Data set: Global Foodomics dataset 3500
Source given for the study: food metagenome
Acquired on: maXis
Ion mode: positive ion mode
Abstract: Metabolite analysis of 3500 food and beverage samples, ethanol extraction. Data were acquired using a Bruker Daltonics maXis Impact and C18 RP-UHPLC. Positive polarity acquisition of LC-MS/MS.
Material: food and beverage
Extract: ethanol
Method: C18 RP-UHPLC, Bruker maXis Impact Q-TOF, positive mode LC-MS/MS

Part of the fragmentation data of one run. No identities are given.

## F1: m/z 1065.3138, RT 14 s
#MZ  rel_int
381.080  999
382.083  139
383.086  126

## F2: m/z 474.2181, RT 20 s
#MZ  rel_int
86.096  501
87.055  41
132.101  999
133.061  262
133.105  84
136.061  189
268.104  71

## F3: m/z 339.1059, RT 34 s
#MZ  rel_int
112.075  60
120.080  231
158.082  102
166.087  95
180.062  999
339.110  97

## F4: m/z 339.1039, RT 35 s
#MZ  rel_int
112.075  47
120.081  134
158.082  106
159.092  49
180.063  999
339.105  70

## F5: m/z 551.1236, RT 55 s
#MZ  rel_int
117.033  64
135.045  99
145.028  131
163.038  999
164.041  132
218.996  67
237.009  46
393.050  131
411.059  88
429.068  151

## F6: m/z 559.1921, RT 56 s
#MZ  rel_int
146.060  111
163.038  133
188.070  999
189.074  119
205.097  196

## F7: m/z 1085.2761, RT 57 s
#MZ  rel_int
163.039  108
377.084  999
378.087  178

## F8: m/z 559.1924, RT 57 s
#MZ  rel_int
146.060  140
159.091  44
163.038  135
188.070  999
189.074  158
205.096  191

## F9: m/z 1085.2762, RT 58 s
#MZ  rel_int
163.039  103
377.084  999
378.088  181
747.143  41

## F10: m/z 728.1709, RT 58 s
#MZ  rel_int
163.038  735
164.042  67
185.021  83
215.052  152
355.103  55
359.073  55
377.084  999
378.087  131

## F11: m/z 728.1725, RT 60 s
#MZ  rel_int
163.039  761
164.042  73
185.020  83
215.052  134
355.103  57
359.073  54
377.084  999
378.088  146

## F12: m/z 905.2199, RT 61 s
#MZ  rel_int
145.030  40
163.039  999
164.043  109
551.123  46
729.129  52
747.143  504
748.148  131
749.146  82
765.146  62

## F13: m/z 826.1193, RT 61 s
#MZ  rel_int
163.039  45
188.071  347
189.076  42
205.096  95
206.099  41
622.028  999
623.028  142

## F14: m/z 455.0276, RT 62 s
#MZ  rel_int
135.043  184
163.038  999
164.042  238
234.969  95
248.948  108
275.969  163
276.971  56
302.991  90
326.997  58
330.990  86

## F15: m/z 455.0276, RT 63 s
#MZ  rel_int
135.041  169
145.028  140
163.039  999
164.041  94
234.968  96
237.009  84
248.946  101
252.981  127
275.975  71
326.996  66

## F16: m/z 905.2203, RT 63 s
#MZ  rel_int
163.039  999
164.043  70
551.133  97
747.150  409
748.144  129
749.154  46
765.162  43

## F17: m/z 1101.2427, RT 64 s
#MZ  rel_int
163.040  238
377.084  201
393.055  83
399.065  276
429.072  142
555.086  75
729.134  142
747.143  999
748.149  353
749.151  115

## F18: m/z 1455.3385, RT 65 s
#MZ  rel_int
163.038  121
377.084  345
378.088  90
399.067  452
747.144  999
748.146  387
749.150  86
753.161  142
765.157  109
1101.238  166

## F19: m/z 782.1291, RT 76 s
#MZ  rel_int
144.080  999
145.084  185
159.061  46
161.108  205
622.029  137
623.045  41

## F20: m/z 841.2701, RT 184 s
#MZ  rel_int
317.086  229
335.093  59
425.141  750
426.141  183
439.120  999
440.082  56
440.124  158
441.113  120
441.173  193
455.118  78

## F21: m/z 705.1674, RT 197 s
#MZ  rel_int
295.061  202
321.039  999
322.046  231
322.068  260
323.056  565
324.060  80
339.053  81
512.117  55
513.103  134
514.129  69

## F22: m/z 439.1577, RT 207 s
#MZ  rel_int
119.086  60
120.082  60
135.113  79
193.081  63
203.179  60
221.189  103
239.085  72
437.242  85
439.155  999

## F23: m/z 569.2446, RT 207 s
#MZ  rel_int
137.097  254
143.084  114
147.082  149
161.095  759
165.091  999
166.096  129
179.109  108
189.089  123
197.116  100
207.101  496

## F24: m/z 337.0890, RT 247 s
#MZ  rel_int
91.053  67
107.087  95
135.081  999
136.084  100
149.063  40
157.012  199
163.076  84
181.089  49
203.067  90
277.135  49

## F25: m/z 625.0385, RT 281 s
#MZ  rel_int
477.990  43
540.007  113
622.029  999
623.032  185

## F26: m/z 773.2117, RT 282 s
#MZ  rel_int
309.038  100
335.059  62
461.087  999
462.090  267
463.093  52
611.159  119
612.158  42

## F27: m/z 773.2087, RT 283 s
#MZ  rel_int
137.057  53
309.044  89
310.046  54
335.053  106
461.088  999
462.088  254
609.140  145
610.138  90
611.157  231
612.154  63

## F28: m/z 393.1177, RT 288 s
#MZ  rel_int
119.048  112
127.039  134
147.043  999
148.047  153

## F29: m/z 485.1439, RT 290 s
#MZ  rel_int
119.048  87
127.038  119
145.027  63
147.044  999
148.047  105
177.055  87
223.093  41

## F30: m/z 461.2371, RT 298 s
#MZ  rel_int
123.040  100
123.077  60
124.081  53
157.020  70
197.078  94
198.082  53
229.062  79
255.114  53
461.237  999

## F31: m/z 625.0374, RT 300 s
#MZ  rel_int
477.989  42
540.006  124
622.029  999
623.032  189

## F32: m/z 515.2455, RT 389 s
#MZ  rel_int
86.095  64
104.107  266
123.042  124
179.069  63
184.073  999
197.078  65
209.078  48
237.110  111
253.106  74
267.117  53

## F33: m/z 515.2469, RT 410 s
#MZ  rel_int
104.107  385
123.040  182
125.000  119
137.058  106
165.053  90
184.073  999
197.076  100
235.131  90
237.109  110
261.223  199

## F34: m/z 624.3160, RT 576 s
#MZ  rel_int
540.006  44
561.287  299
562.290  135
621.308  999
622.029  388
622.311  534

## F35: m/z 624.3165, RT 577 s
#MZ  rel_int
477.990  46
540.006  123
561.287  206
562.290  94
621.308  705
622.029  999
622.311  365

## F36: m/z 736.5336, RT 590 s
#MZ  rel_int
123.039  77
164.008  130
184.071  122
282.279  57
341.159  57
575.505  96
597.486  147
601.516  56
695.464  58
736.534  999

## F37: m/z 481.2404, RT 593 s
#MZ  rel_int
123.041  282
123.079  210
163.075  182
179.069  201
181.083  270
225.125  256
235.132  188
237.111  280
293.137  189
479.282  999

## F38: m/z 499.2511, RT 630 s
#MZ  rel_int
123.041  999
123.080  345
137.056  496
179.068  399
181.084  460
195.101  400
197.078  490
209.079  469
237.109  580
253.102  320

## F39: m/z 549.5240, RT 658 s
#MZ  rel_int
109.101  810
121.100  505
123.041  999
123.081  564
123.115  637
137.057  505
197.079  610
531.513  812
547.356  659
547.511  791

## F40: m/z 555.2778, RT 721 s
#MZ  rel_int
123.042  999
137.058  367
181.084  757
193.082  399
209.080  378
237.110  552
253.105  343
295.114  437
295.151  369
311.147  340

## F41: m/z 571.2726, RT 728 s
#MZ  rel_int
123.041  999
137.056  514
181.082  539
195.099  438
197.077  420
237.110  440
295.152  435
311.145  490
325.162  354
329.157  468

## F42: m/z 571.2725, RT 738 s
#MZ  rel_int
123.041  999
137.057  495
181.084  743
193.083  460
195.100  423
197.078  506
209.079  494
237.109  515
253.105  409
311.147  523

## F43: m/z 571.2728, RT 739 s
#MZ  rel_int
123.041  999
137.058  403
181.083  379
195.097  361
197.078  580
209.078  484
237.108  428
311.146  393
325.160  374
329.157  507

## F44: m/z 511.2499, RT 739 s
#MZ  rel_int
123.041  999
179.068  384
181.083  470
197.079  360
207.099  378
209.078  704
223.094  407
235.131  407
237.109  578
267.120  407

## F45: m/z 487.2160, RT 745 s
#MZ  rel_int
123.041  519
137.057  359
181.082  331
195.098  250
197.078  577
207.100  257
209.077  999
211.095  219
223.093  339
283.114  325

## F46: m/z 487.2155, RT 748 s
#MZ  rel_int
123.042  776
137.058  298
181.083  264
193.082  208
197.079  483
209.078  999
211.093  200
223.094  256
237.109  212
283.116  279

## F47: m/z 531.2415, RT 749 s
#MZ  rel_int
123.041  999
137.057  607
179.067  315
181.082  519
197.077  571
209.079  541
237.108  548
267.121  396
529.421  321
529.450  309

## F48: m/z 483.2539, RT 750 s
#MZ  rel_int
123.041  999
137.057  457
179.068  392
181.083  444
193.082  318
195.099  528
209.078  568
223.094  433
237.110  734
295.150  410

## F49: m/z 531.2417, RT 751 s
#MZ  rel_int
123.041  999
137.057  540
179.066  421
181.085  517
197.077  621
209.079  549
211.092  347
237.109  541
255.121  516
529.423  414

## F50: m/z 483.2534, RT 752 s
#MZ  rel_int
123.041  999
181.083  322
193.083  476
195.099  496
197.079  290
209.078  514
223.094  431
237.110  686
251.126  338
293.135  295

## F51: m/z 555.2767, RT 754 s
#MZ  rel_int
123.041  999
137.057  604
181.084  533
197.077  375
209.077  472
235.130  382
237.107  644
251.127  408
267.119  392
311.146  369

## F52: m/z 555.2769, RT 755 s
#MZ  rel_int
123.041  999
137.057  712
179.068  351
181.084  575
193.083  541
197.077  388
209.078  415
237.108  818
295.150  588
311.147  449

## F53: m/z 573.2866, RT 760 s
#MZ  rel_int
123.041  999
137.058  553
179.068  400
181.083  477
195.097  315
197.078  782
237.109  599
267.122  329
295.151  332
329.157  418

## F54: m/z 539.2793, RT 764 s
#MZ  rel_int
123.041  999
181.083  645
193.085  547
195.100  454
209.078  714
223.095  472
237.109  564
251.124  602
537.262  519
539.280  479

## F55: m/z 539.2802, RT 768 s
#MZ  rel_int
123.041  999
179.068  506
181.082  516
195.098  531
209.078  451
235.130  512
237.110  738
293.135  502
295.116  529
295.151  585

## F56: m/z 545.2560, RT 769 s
#MZ  rel_int
123.041  999
137.056  579
195.098  380
197.079  561
209.078  939
237.110  371
267.120  324
271.115  362
543.436  413
545.256  333

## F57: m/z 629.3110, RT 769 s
#MZ  rel_int
123.041  999
137.057  721
181.084  558
197.078  823
209.078  721
237.109  482
311.145  497
323.147  581
327.142  475
329.157  963

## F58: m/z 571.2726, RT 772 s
#MZ  rel_int
123.042  999
137.056  544
179.067  357
181.083  597
195.098  330
197.079  548
209.078  648
237.110  444
311.145  403
329.154  306

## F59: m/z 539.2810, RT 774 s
#MZ  rel_int
123.041  999
181.083  692
193.083  484
209.079  585
237.110  730
251.125  452
267.120  376
295.114  596
295.151  733
537.256  525

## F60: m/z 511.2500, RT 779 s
#MZ  rel_int
121.063  386
123.042  999
181.083  392
193.084  534
209.077  773
235.129  433
237.111  546
251.124  503
267.120  604
509.264  566

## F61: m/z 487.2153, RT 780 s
#MZ  rel_int
123.041  873
137.058  473
179.067  324
181.084  506
193.085  381
197.079  793
209.078  999
223.093  535
237.109  296
267.122  330

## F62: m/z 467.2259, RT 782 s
#MZ  rel_int
123.041  685
181.082  465
193.083  700
209.078  625
223.093  492
235.130  411
237.109  999
277.141  386
295.151  508
465.231  887

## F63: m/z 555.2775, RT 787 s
#MZ  rel_int
123.041  999
137.058  327
179.067  329
181.083  454
195.099  511
197.078  476
209.077  480
237.109  825
295.113  349
295.151  404
